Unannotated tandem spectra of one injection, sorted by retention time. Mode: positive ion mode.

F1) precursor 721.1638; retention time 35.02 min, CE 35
abundant (over 30%): 559.1649
less abundant (5 to 30%): 277.1162 / 379.0864 / 396.1451 / 397.0649 / 439.1132 / 541.0370 / 558.0538
low abundance (up to 5%): 235.0230 / 289.0253 / 360.8254 / 703.3128

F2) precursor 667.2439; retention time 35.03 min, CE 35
abundant (over 30%): 369.3007 / 403.0710 / 624.6517 / 648.2569 / 650.7847 / 654.3239
less abundant (5 to 30%): 522.4382 / 537.3705 / 593.0355 / 606.2060 / 607.5198 / 619.3102 / 623.1046 / 632.2866

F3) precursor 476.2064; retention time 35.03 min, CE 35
abundant (over 30%): 308.1233 / 329.2186 / 347.2048 / 458.3823
less abundant (5 to 30%): 161.9574 / 179.0215 / 401.3305 / 457.6770
low abundance (up to 5%): 233.0922 / 428.2155

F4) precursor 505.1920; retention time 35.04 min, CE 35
abundant (over 30%): 408.6649 / 487.0934
less abundant (5 to 30%): 178.8286 / 279.0085 / 325.3319 / 341.9240 / 360.8894 / 372.2482 / 419.1797 / 423.2161 / 429.0659 / 431.2637 / 435.2677 / 438.8966 / 456.9809 / 469.7630

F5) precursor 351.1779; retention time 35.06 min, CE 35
abundant (over 30%): 266.0679
less abundant (5 to 30%): 234.1274 / 248.2494 / 332.2479 / 333.2272
low abundance (up to 5%): 156.1370 / 174.0983 / 214.1970 / 322.3307

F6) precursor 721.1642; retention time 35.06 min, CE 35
abundant (over 30%): 559.2112
less abundant (5 to 30%): 277.0646 / 379.1328 / 397.1706 / 439.1622 / 541.1511 / 558.0607
low abundance (up to 5%): 235.1364 / 288.8266 / 321.1872 / 349.2032 / 361.1594 / 396.0499 / 601.2232

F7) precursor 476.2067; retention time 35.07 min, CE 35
abundant (over 30%): 308.2191 / 347.1500 / 458.2421
less abundant (5 to 30%): 179.0434 / 329.3309 / 401.2448
low abundance (up to 5%): 161.9629 / 344.0440 / 427.8606 / 467.2255

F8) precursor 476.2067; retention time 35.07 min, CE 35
abundant (over 30%): 179.0261 / 349.1288
less abundant (5 to 30%): 161.9992 / 171.0883 / 308.1681 / 316.1415 / 331.1009 / 403.3615 / 460.3235
low abundance (up to 5%): 203.1338

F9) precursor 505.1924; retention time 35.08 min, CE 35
abundant (over 30%): 373.3794 / 487.3460
less abundant (5 to 30%): 251.1616 / 307.3767 / 310.2174 / 312.2715 / 390.4541 / 426.1970 / 440.3000 / 475.3222 / 485.9851 / 490.3902 / 498.7574

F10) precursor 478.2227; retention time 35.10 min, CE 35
abundant (over 30%): 179.0324 / 349.1579
less abundant (5 to 30%): 162.0480 / 171.1094 / 308.1586 / 316.2008 / 331.1279 / 403.3603 / 460.3224
low abundance (up to 5%): 203.1714 / 332.0595 / 348.1768 / 459.2626

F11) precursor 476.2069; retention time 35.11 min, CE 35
abundant (over 30%): 308.1606 / 347.2278 / 458.2686
less abundant (5 to 30%): 161.9725 / 179.0530 / 329.3142

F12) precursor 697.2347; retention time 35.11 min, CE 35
abundant (over 30%): 449.1340 / 611.4437 / 632.7175 / 670.2111 / 673.2480 / 678.1128 / 679.3373
less abundant (5 to 30%): 285.2748 / 315.3895 / 341.3376 / 364.4210 / 373.9303 / 443.2033 / 489.9333 / 521.7046 / 564.2245 / 565.5182 / 568.6076 / 581.5428 / 583.1926 / 599.1700 / 604.1963 / 607.2699 / 622.1778

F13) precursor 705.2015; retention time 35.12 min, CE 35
abundant (over 30%): 543.3001
less abundant (5 to 30%): 261.0475 / 381.0319 / 405.1060 / 423.3129 / 573.5640 / 652.9655 / 669.0914 / 687.4933 / 690.2245
low abundance (up to 5%): 244.0324 / 251.1812 / 307.8590 / 315.1054 / 345.2455 / 363.2143 / 387.2731 / 407.3352 / 469.4911 / 483.4617 / 507.8813 / 525.2985 / 545.6491 / 575.3276 / 593.0415 / 597.1600 / 635.8353 / 668.0891 / 669.7664 / 686.0555

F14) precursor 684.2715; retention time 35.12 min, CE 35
abundant (over 30%): 605.2321 / 668.6768
less abundant (5 to 30%): 260.0594 / 261.1428 / 325.0001 / 326.0075 / 342.4037 / 343.0673 / 345.2991 / 374.2352 / 404.1829 / 452.2133 / 488.8022 / 505.1888 / 524.0327 / 543.3563 / 556.9428 / 585.2935 / 659.8207 / 667.4445 / 677.7021
low abundance (up to 5%): 223.1281 / 310.1509 / 443.0999 / 572.2983 / 669.5147

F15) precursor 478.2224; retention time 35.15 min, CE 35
abundant (over 30%): 178.9540 / 349.1893
less abundant (5 to 30%): 162.0125 / 308.1852 / 316.2189 / 331.2314 / 403.3506 / 460.3567
low abundance (up to 5%): 171.1009 / 203.1160 / 459.2770

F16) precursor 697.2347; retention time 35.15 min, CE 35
abundant (over 30%): 493.8562 / 501.0093 / 608.3170 / 612.3826 / 678.4676 / 685.4183
less abundant (5 to 30%): 515.2123 / 520.4662 / 526.5253 / 535.0527 / 550.1920 / 568.4056 / 616.3466 / 661.0806

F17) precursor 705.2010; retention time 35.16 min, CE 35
abundant (over 30%): 543.3441
less abundant (5 to 30%): 261.0169 / 423.1495 / 506.3798 / 652.7844 / 674.7641 / 687.2521
low abundance (up to 5%): 230.0172 / 285.2286 / 291.3076 / 363.0801 / 373.2661 / 381.4534 / 393.8747 / 428.3480 / 437.1217 / 525.2371 / 544.3686 / 554.9760 / 573.2745 / 576.5611 / 602.5331 / 615.4615 / 618.9354 / 647.5023 / 657.6345 / 662.0866 / 664.0303 / 668.8089 / 689.2255

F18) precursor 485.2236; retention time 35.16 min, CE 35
abundant (over 30%): 322.3998 / 466.3152 / 467.3083
less abundant (5 to 30%): 187.1512 / 228.0224 / 265.8976 / 273.3026 / 278.9192 / 321.2617 / 323.2589 / 338.8877 / 356.2687 / 374.4194 / 379.3386 / 404.7805 / 424.9893 / 468.3078 / 476.0560
low abundance (up to 5%): 196.9150

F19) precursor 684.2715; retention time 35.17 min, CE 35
abundant (over 30%): 667.9141 / 669.0447
less abundant (5 to 30%): 283.8784 / 325.1495 / 342.1755 / 344.0729 / 344.9770 / 358.2310 / 402.3743 / 430.1182 / 445.8782 / 467.0596 / 485.2960 / 486.7023 / 492.5612 / 505.8036 / 506.7120 / 517.1063 / 524.1368 / 525.0016 / 533.2289 / 566.3010 / 567.3751 / 568.0230 / 585.4698 / 604.9948 / 625.1973 / 637.9952 / 640.0689 / 641.5016 / 642.3010 / 652.0672 / 655.1935 / 658.5491
low abundance (up to 5%): 511.4543 / 611.3284

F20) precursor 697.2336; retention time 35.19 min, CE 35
abundant (over 30%): 235.0741 / 236.0741 / 402.3104 / 521.2983 / 532.1357 / 535.2484 / 564.0953 / 622.1435 / 661.2059 / 669.6581 / 678.4414 / 679.2805 / 685.7993
less abundant (5 to 30%): 343.1226 / 387.2998 / 557.1705 / 611.5411 / 636.0853

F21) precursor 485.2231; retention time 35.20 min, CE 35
abundant (over 30%): 322.1881 / 323.1898 / 466.4680 / 467.3508
less abundant (5 to 30%): 172.1701 / 172.8539 / 232.2470 / 287.0374 / 289.2123 / 293.3257 / 305.0737 / 308.7644 / 374.1360 / 380.8000 / 382.0714 / 402.3945 / 405.0211 / 407.1399 / 430.1204 / 431.4981 / 439.5173 / 448.2056 / 449.4896 / 453.7032 / 477.2258 / 478.6628

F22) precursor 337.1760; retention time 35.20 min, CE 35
abundant (over 30%): 125.0571 / 143.0906 / 169.0689 / 177.0476 / 234.1391 / 319.1884
less abundant (5 to 30%): 125.9678 / 144.0302 / 161.0746 / 187.1425 / 248.1797 / 277.2119 / 320.2291
low abundance (up to 5%): 145.0529

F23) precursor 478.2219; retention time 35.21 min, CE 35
abundant (over 30%): 178.9713 / 349.1381 / 350.2473
less abundant (5 to 30%): 162.0086 / 171.1355 / 180.0479 / 308.2012 / 309.1517 / 331.2118 / 403.3644 / 404.3454 / 460.2934 / 461.2602
low abundance (up to 5%): 203.0368 / 317.1415 / 332.1694

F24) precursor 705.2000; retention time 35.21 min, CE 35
abundant (over 30%): 543.2988 / 652.8270 / 687.2952
less abundant (5 to 30%): 200.9680 / 261.0424 / 321.0211 / 361.4147 / 382.3671 / 411.2432 / 420.7297 / 423.3962 / 434.9354 / 441.4202 / 456.9384 / 459.1565 / 485.4321 / 529.1157 / 542.2621 / 544.7135 / 573.3455 / 576.3898 / 592.6830 / 602.0349 / 612.5765 / 646.9285 / 653.8148 / 658.9843 / 661.7797 / 674.9511 / 679.5444 / 681.5273 / 686.0657 / 688.2762 / 689.1368
low abundance (up to 5%): 560.9771

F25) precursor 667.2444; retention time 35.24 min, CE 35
abundant (over 30%): 244.0001 / 251.1637 / 289.0933 / 309.3499 / 319.2861 / 325.3911 / 504.0275 / 520.1220 / 521.6520 / 537.4262 / 538.1881 / 627.3607 / 644.9166 / 648.2590 / 649.5549
less abundant (5 to 30%): 359.0832 / 470.4377 / 475.5054 / 619.0812

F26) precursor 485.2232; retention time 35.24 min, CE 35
abundant (over 30%): 320.8730 / 420.2013 / 466.3882 / 467.2187
less abundant (5 to 30%): 303.0750 / 305.1440 / 308.6846 / 334.2567 / 338.9883 / 370.2960 / 375.3870 / 411.9143 / 413.4066 / 421.3023 / 439.1607 / 441.4010 / 449.2497 / 476.9605

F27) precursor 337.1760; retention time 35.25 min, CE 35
abundant (over 30%): 124.9857 / 142.9825 / 161.1216 / 169.0829 / 176.9973 / 234.1001 / 248.1193 / 319.1644
less abundant (5 to 30%): 126.0305 / 144.0237 / 145.0352 / 187.1678 / 277.1471 / 320.2711
low abundance (up to 5%): 127.0781

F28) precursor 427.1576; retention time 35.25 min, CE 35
abundant (over 30%): 295.1773
less abundant (5 to 30%): 282.2370
low abundance (up to 5%): 150.0505

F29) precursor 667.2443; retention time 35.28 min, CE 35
abundant (over 30%): 225.2027 / 250.9934 / 389.9772 / 398.9802 / 445.0281 / 471.9623 / 473.2024 / 477.1210 / 488.4068 / 497.9742 / 499.0775 / 536.1402 / 555.4756 / 561.3834 / 577.1662 / 617.5881 / 621.3240 / 622.0939 / 649.4572
less abundant (5 to 30%): 490.4512

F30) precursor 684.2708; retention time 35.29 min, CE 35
abundant (over 30%): 342.7540 / 666.8613
less abundant (5 to 30%): 341.0799 / 341.7565 / 404.1848 / 432.2643 / 519.8578 / 521.4256 / 538.4105 / 589.4929 / 666.0794
low abundance (up to 5%): 383.3477 / 503.3032 / 511.5903 / 513.1588 / 523.6262 / 568.5218 / 624.0688

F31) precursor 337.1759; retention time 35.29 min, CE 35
abundant (over 30%): 125.0092 / 143.0292 / 144.0025 / 161.1071 / 169.0809 / 176.9838 / 234.1905 / 248.2171 / 277.1536 / 319.1457
less abundant (5 to 30%): 126.0234 / 127.0461 / 144.9472 / 187.0218 / 320.2350
low abundance (up to 5%): 186.0323 / 265.2205

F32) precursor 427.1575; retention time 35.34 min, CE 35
abundant (over 30%): 295.1476
less abundant (5 to 30%): 282.1985
low abundance (up to 5%): 150.0950

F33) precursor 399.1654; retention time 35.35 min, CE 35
abundant (over 30%): 163.0583 / 237.0047
less abundant (5 to 30%): 130.9482 / 161.0301 / 201.1021 / 205.1197 / 219.1230 / 381.1726
low abundance (up to 5%): 387.4448

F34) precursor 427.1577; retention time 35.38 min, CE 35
abundant (over 30%): 295.1394
less abundant (5 to 30%): 282.1336
low abundance (up to 5%): 150.0003

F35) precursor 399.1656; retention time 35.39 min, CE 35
abundant (over 30%): 162.9533 / 237.1054
less abundant (5 to 30%): 131.0262 / 201.1028 / 205.1055 / 219.0713
low abundance (up to 5%): 160.9780 / 189.1002 / 294.9408 / 380.2241 / 381.1748

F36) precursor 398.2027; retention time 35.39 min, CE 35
abundant (over 30%): 294.9148 / 380.1157
less abundant (5 to 30%): 201.1062 / 219.0884 / 259.1722 / 312.8925 / 352.2052 / 363.0261 / 380.9659 / 385.0014
low abundance (up to 5%): 115.1106 / 148.9925 / 150.0209 / 176.9761 / 183.0935 / 218.1404 / 235.1153 / 241.0072 / 286.2863 / 301.3419 / 324.0179 / 335.0182 / 360.1940 / 361.1159

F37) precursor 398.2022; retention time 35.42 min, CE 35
abundant (over 30%): 219.2196 / 295.0655
less abundant (5 to 30%): 201.2231 / 258.8185 / 294.2297 / 363.0691 / 380.2321 / 388.8908
low abundance (up to 5%): 122.9014 / 135.0783 / 147.1083 / 182.9233 / 258.1649 / 266.1301 / 300.1242 / 313.2489 / 324.8178 / 332.0833 / 335.2350 / 353.1208 / 356.3170 / 375.4084 / 381.0488

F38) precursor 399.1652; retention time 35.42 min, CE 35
abundant (over 30%): 162.9509 / 237.0997
less abundant (5 to 30%): 130.8868 / 201.1334 / 219.0767 / 294.9237
low abundance (up to 5%): 147.9333 / 160.9678 / 205.1082 / 295.8706 / 381.1945

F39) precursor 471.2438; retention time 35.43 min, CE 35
abundant (over 30%): 305.0326 / 379.1670 / 427.3002 / 453.2492
less abundant (5 to 30%): 223.1333 / 309.0465 / 317.0593 / 326.9274 / 331.1320 / 339.1693 / 361.0019 / 368.9868 / 377.9359 / 381.0384 / 407.2802 / 413.9402 / 455.3673 / 456.4283
low abundance (up to 5%): 267.2915 / 297.1595 / 305.9567

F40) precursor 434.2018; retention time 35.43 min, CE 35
abundant (over 30%): 254.9652 / 366.1227 / 374.8372 / 398.3873 / 399.1292 / 416.2130
less abundant (5 to 30%): 145.0831 / 219.1476 / 237.0673 / 247.0854 / 272.1744 / 301.9524 / 304.2078 / 306.1043 / 307.0549 / 315.0056 / 318.2307 / 368.3286 / 375.9200 / 389.1167 / 404.2560 / 406.0860 / 415.3121 / 416.9445
low abundance (up to 5%): 172.1985 / 227.9316 / 241.9659 / 298.1339 / 314.2771 / 325.6971 / 353.2528 / 356.1277 / 367.7065 / 371.1986 / 377.7690 / 424.4087

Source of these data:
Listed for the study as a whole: Petroselinum crispum, blank sample
MS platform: LTQ-FT (Thermo Fisher Scientific)
Sample: organism: Petroselinum crispum; tissue: root; treatment: cultivation shelf grown
Dataset: LC-MS analysis of parsley
